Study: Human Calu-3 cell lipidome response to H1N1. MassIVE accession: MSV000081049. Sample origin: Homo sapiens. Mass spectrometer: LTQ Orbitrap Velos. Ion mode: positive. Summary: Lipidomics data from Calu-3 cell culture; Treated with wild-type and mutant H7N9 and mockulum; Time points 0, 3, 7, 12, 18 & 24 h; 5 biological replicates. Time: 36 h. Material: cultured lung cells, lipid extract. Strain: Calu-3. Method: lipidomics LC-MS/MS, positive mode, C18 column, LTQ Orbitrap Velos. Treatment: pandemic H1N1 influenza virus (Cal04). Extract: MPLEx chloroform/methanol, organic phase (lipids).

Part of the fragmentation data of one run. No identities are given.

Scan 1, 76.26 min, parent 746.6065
184.000 100
605.609 25
547.369 13
729.693 8
728.713 8

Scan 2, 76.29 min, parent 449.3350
431.491 100
389.234 34
432.445 29
290.237 26
407.305 22
391.141 21
141.182 19
291.140 16
390.370 11
414.124 10
392.236 10
413.367 10
309.198 9
142.104 9
375.348 9
403.339 9
406.267 7
421.474 7
365.304 7
289.185 7
405.250 6
342.342 6

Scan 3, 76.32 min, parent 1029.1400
1012.096 100
1011.054 98
993.975 15
1012.732 13
969.938 13
941.745 12
765.308 10
760.761 9
772.773 8
1019.906 8
452.187 8
969.074 7
688.268 7
745.522 7
992.783 7
998.942 7
353.356 7
617.413 7
842.881 6
776.451 6
927.982 6
453.169 6

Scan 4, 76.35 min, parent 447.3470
289.072 100
141.057 68
307.116 30
429.438 5
148.992 4
387.196 4

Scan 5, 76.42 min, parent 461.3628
443.327 100
303.086 46
289.186 36
444.200 31
141.115 30
403.232 30
401.145 21
321.286 13
419.273 13
425.240 10
155.185 9
402.295 8
417.896 8
417.204 7
373.210 7
429.476 6
426.400 6
439.701 6
377.416 6
99.135 6
288.160 5
357.208 5

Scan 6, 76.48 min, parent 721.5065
184.006 100
703.543 36
661.536 14
595.412 11
185.106 11
663.333 10
704.597 10
537.472 9
702.813 8
712.178 8
479.351 7
698.841 6
677.755 5
685.589 5
705.736 4
646.965 4
693.910 4
574.558 4
523.881 3
629.230 3
214.146 3
713.190 3

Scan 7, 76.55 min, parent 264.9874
222.976 100
223.978 50
264.986 29
224.978 19
221.992 8
241.987 4

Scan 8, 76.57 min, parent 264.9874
247.266 100
229.143 16
205.146 15
237.139 13
148.936 10
246.267 10
219.064 9
207.172 8
222.141 7
223.131 7
248.043 7
179.099 7
209.262 5
181.119 5
177.164 5
167.212 5
163.132 5
113.116 4
208.244 4
128.965 4
203.120 3
179.787 3

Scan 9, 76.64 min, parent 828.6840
184.007 100
811.678 16
769.646 11
810.881 10
810.011 5
768.477 5
687.750 4
793.710 3

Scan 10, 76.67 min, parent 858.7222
184.008 100
841.625 19
184.969 17
840.748 12
186.059 10
798.901 7
823.839 4
839.993 4
800.726 3

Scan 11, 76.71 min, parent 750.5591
184.071 100
732.624 97
390.409 79
690.047 43
692.027 33
733.366 31
731.699 25
690.744 24
185.113 21
707.754 16
361.239 16
387.297 15
609.618 15
364.246 12
551.761 12
565.739 11
663.719 11
630.566 10
711.872 10
741.520 10
691.376 9
186.096 8

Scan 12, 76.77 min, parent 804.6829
184.000 100
786.472 12
787.590 10
185.099 4

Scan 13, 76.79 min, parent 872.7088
183.982 100
855.884 33
854.609 20
687.736 8
837.526 7
812.905 7
599.725 5
832.960 5
573.571 4
846.954 4
575.583 4
835.775 3
447.283 3
829.201 3
504.465 3

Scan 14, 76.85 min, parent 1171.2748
1130.381 100
1128.708 81
1143.046 61
1110.738 60
1133.413 60
1154.035 56
947.167 48
1118.447 45
989.074 42
852.693 41
1152.647 40
446.098 32
878.282 29
1113.675 28
1040.947 27
832.810 27
1122.331 26
703.590 25
467.395 23
1112.396 19
401.466 18
387.985 17

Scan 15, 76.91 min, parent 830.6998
183.951 100

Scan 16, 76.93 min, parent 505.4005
487.437 100
488.444 32
445.373 23
447.189 18
497.085 11
496.381 8
429.263 7
446.145 6
411.250 6
469.423 5
347.318 5
420.279 4
419.426 4
417.385 4
335.168 4
484.859 4
399.344 4
139.045 4
289.214 4
461.472 4
498.165 4
478.284 3

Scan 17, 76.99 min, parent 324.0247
264.047 100
264.963 38
306.239 23
305.251 9
307.184 7
263.000 7
282.280 3

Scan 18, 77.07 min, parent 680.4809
662.578 100
663.553 54
624.508 34
620.703 27
657.987 14
554.655 10
616.874 10
649.144 10
283.321 9
666.267 8
645.510 8
622.401 8
552.541 8
510.730 7
591.313 7
644.294 7
619.336 7
625.548 6
537.265 6
497.457 6
585.992 6
545.269 6

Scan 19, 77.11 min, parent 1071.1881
1053.290 100
1024.372 62
1026.802 56
425.133 48
1042.718 41
874.940 39
879.519 36
1040.322 31
1011.663 31
1041.386 31
641.797 27
593.789 25
423.831 25
888.862 25
772.676 24
1022.384 23
786.814 23
951.894 23
387.930 23
1038.869 22
1044.031 19
1029.411 17

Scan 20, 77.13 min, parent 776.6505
183.986 100
758.690 47
591.536 11
759.604 9
716.422 7
186.074 5
590.388 5
742.660 5
444.281 3
718.194 3
729.582 3

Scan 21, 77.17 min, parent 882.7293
184.053 100
599.553 27
864.714 15
823.654 14
822.557 11
600.609 10
625.521 6
601.581 6
824.489 5
860.195 5
616.583 5
770.815 4
626.550 3
592.520 3

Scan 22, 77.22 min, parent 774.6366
184.004 100
731.528 11
715.187 6
756.685 5
757.651 4
591.605 3

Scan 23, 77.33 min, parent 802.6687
183.990 100
784.616 6
759.737 3
785.434 3

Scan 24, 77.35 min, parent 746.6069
184.006 100
605.648 20
547.446 14
729.578 8
728.632 7
727.831 4

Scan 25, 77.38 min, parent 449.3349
431.329 100
389.171 46
291.256 24
432.378 20
391.310 18
413.364 18
290.235 17
440.037 16
346.906 12
142.099 12
309.225 12
141.147 9
433.335 9
404.376 9
308.325 8
407.291 8
406.233 8
417.114 7
405.102 6
403.329 6
179.144 5
371.316 5

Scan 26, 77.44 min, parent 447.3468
289.073 100
141.031 69
307.162 25
99.086 10
148.962 5

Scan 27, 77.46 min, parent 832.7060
184.072 100
185.024 26
814.719 14
772.628 7
186.051 7
803.292 7
796.813 5
281.136 5
789.006 4
770.900 4
649.363 4
575.978 4
815.600 4
691.685 3
774.186 3
801.330 3
594.626 3

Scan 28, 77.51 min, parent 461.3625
443.297 100
401.258 59
444.274 58
289.206 53
403.306 31
452.387 22
303.148 21
405.312 20
155.143 19
321.275 16
415.407 16
404.243 14
307.263 12
419.232 12
402.277 11
425.175 11
385.274 9
387.204 9
141.184 9
417.297 8
373.295 8
329.168 8

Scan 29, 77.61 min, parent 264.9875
222.976 100
264.987 53
223.978 47
224.979 16
221.992 9
247.972 4

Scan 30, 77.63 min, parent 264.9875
247.181 100
206.956 14
205.112 11
223.083 10
219.205 7
209.168 7
191.165 7
137.156 6
181.064 6
163.143 6
149.115 6
248.205 6
237.251 5
229.178 5
211.156 5
165.139 5
193.095 4
153.137 4
218.179 3
208.138 3
135.068 3
155.014 3

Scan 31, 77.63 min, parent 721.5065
184.073 100
185.077 20
133.086 14
247.205 13
291.231 8
121.065 7
186.077 5
124.999 5
165.091 3

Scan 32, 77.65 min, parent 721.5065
705.577 100
704.770 15
184.087 10
703.831 9
184.980 8
662.535 7
664.550 4
364.395 4
661.598 3
714.265 3
663.610 3

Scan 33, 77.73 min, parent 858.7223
184.000 100
184.987 28
840.624 13
841.629 12
717.816 5
800.954 3
186.020 3

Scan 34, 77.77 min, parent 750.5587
184.073 100
185.077 21
400.996 12
186.078 8
399.995 6
316.902 6
398.993 6
315.902 4
124.999 3

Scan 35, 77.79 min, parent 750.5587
184.089 100
732.679 78
692.009 78
390.343 55
185.064 48
690.414 43
733.571 27
364.313 27
731.788 25
707.632 22
387.442 19
674.401 15
468.992 12
565.790 11
741.750 10
243.069 9
714.869 9
412.303 8
609.805 8
706.500 8
493.569 8
510.521 8

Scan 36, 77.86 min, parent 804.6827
183.970 100
786.356 4
787.537 4
744.620 4
185.040 3

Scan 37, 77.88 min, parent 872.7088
184.012 100
855.919 23
855.055 17
854.340 12
813.789 10
812.903 8
599.703 8
575.661 6
490.334 5
590.515 5
492.408 4
809.794 4
616.482 3
826.839 3
687.668 3

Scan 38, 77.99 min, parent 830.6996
183.986 100

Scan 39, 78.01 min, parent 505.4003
487.379 100
488.298 41
445.220 30
447.164 27
497.085 15
446.180 13
376.972 8
429.275 8
488.984 6
417.349 6
379.306 6
462.303 5
496.344 5
295.269 5
469.430 5
283.172 5
411.282 5
463.290 5
349.162 4
319.174 4
343.084 4
470.318 4

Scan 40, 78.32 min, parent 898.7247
881.839 100
184.061 87
880.705 56
599.642 25
601.705 16
492.445 15
840.578 11
854.790 8
603.594 8
813.828 7
838.644 7
862.976 6
634.698 6
889.813 6
857.071 6
504.611 5
520.422 5
713.535 5
577.681 5
856.080 4
746.536 4
724.879 4

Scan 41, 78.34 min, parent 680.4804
663.466 100
662.467 86
624.484 78
620.233 63
661.776 33
532.482 22
457.336 22
273.260 18
584.407 17
636.471 17
592.572 16
595.767 15
657.218 14
399.389 14
634.510 14
618.436 13
583.748 13
648.031 12
352.342 12
574.619 11
652.374 11
428.256 10

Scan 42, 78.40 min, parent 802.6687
183.993 100
784.619 5

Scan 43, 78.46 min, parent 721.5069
184.101 100
703.072 27
661.433 21
704.091 20
663.153 16
665.511 13
185.110 11
595.444 9
704.826 8
676.925 7
677.656 7
533.453 6
639.644 6
622.371 6
546.533 5
647.599 5
509.497 5
454.246 5
636.016 4
548.912 4
664.563 4
686.298 4

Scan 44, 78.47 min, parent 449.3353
431.247 100
389.048 71
391.048 48
432.215 31
291.169 27
142.093 19
389.960 18
141.180 17
393.236 16
290.138 15
406.002 12
289.212 10
392.103 9
413.275 9
309.275 9
408.216 9
433.298 9
349.139 8
364.248 8
179.123 8
403.423 8
407.316 7

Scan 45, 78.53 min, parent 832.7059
183.980 100
185.137 21
814.332 9
815.403 9
186.082 7
355.163 6
773.812 5
691.575 5
281.076 4
796.752 4
772.502 4
789.715 3
706.640 3

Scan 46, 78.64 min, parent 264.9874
222.976 100
264.987 77
223.978 45
224.979 14
221.992 8
247.972 4

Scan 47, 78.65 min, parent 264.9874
247.271 100
207.026 27
181.099 19
246.150 16
205.162 13
219.057 13
223.175 13
201.193 10
248.124 8
137.175 5
163.130 5
221.232 4
123.165 4
222.198 3
203.167 3

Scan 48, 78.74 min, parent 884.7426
184.039 100
867.061 34
867.876 18
600.656 16
866.328 14
826.278 13
628.367 12
185.068 9
854.489 6
825.207 6
741.282 5
844.922 5
853.259 4
616.572 4
601.751 4
328.259 4
849.090 4
790.468 4
811.091 4
883.132 4
577.601 4
725.636 4

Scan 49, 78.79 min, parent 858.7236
184.012 100
185.040 20
841.585 12
840.856 9
798.525 7
186.060 5
840.097 5
717.786 4
800.074 3

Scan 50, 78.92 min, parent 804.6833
183.973 100
786.721 8
184.954 5
787.675 4
591.433 4
663.677 4

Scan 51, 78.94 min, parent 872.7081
183.986 100
855.741 27
813.653 19
854.876 16
575.624 10
812.615 9
854.026 8
838.013 7
492.481 5
573.589 4
843.721 4
184.960 4
687.801 4
814.390 4
701.670 4
464.335 3

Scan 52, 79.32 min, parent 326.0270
265.988 100
267.020 34
265.015 9
308.277 9
307.251 7
309.083 4

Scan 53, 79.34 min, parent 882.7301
183.986 100
823.707 27
864.851 16
600.547 10
822.708 9
599.670 9
626.634 7
185.055 4
592.398 4
625.598 3
864.119 3

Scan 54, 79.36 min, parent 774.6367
183.992 100
731.409 12
756.643 10
184.957 5

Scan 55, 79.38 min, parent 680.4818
662.556 100
663.324 46
624.572 39
661.885 24
581.439 24
652.940 21
621.833 20
620.323 18
644.416 18
506.550 15
548.312 15
616.548 15
452.370 15
650.223 14
361.232 13
623.790 13
634.295 12
622.450 12
591.617 11
594.993 10
423.233 10
441.483 9

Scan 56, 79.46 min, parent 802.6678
183.992 100
784.669 8
661.780 3
185.063 3
759.651 3

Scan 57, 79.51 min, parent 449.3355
431.335 100
391.201 69
389.129 47
291.221 25
432.353 19
290.311 14
407.354 11
413.349 11
405.124 10
392.326 9
433.226 9
406.056 8
289.262 7
403.438 7
308.221 7
414.294 7
385.734 7
390.101 7
349.094 7
408.132 6
179.123 6
365.170 6

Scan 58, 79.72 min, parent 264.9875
247.276 100
246.121 24
181.062 17
206.230 15
123.096 14
205.079 14
223.006 12
224.256 10
248.085 9
207.053 9
222.045 9
204.187 8
219.120 8
229.102 8
209.184 7
151.139 6
236.165 6
237.115 6
208.206 6
220.990 5
139.154 5
191.131 5

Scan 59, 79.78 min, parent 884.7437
184.000 100
867.271 33
866.411 20
824.626 20
628.550 10
627.696 7
825.703 7
601.491 6
600.677 6
616.718 6
826.706 5
602.560 5
221.235 5
599.554 5
782.824 5
744.537 4
504.368 4
823.540 4
840.312 4
185.038 4
788.090 4
478.272 4

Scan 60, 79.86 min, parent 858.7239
184.026 100
185.033 20
841.362 14
840.215 4
186.052 4
798.627 4
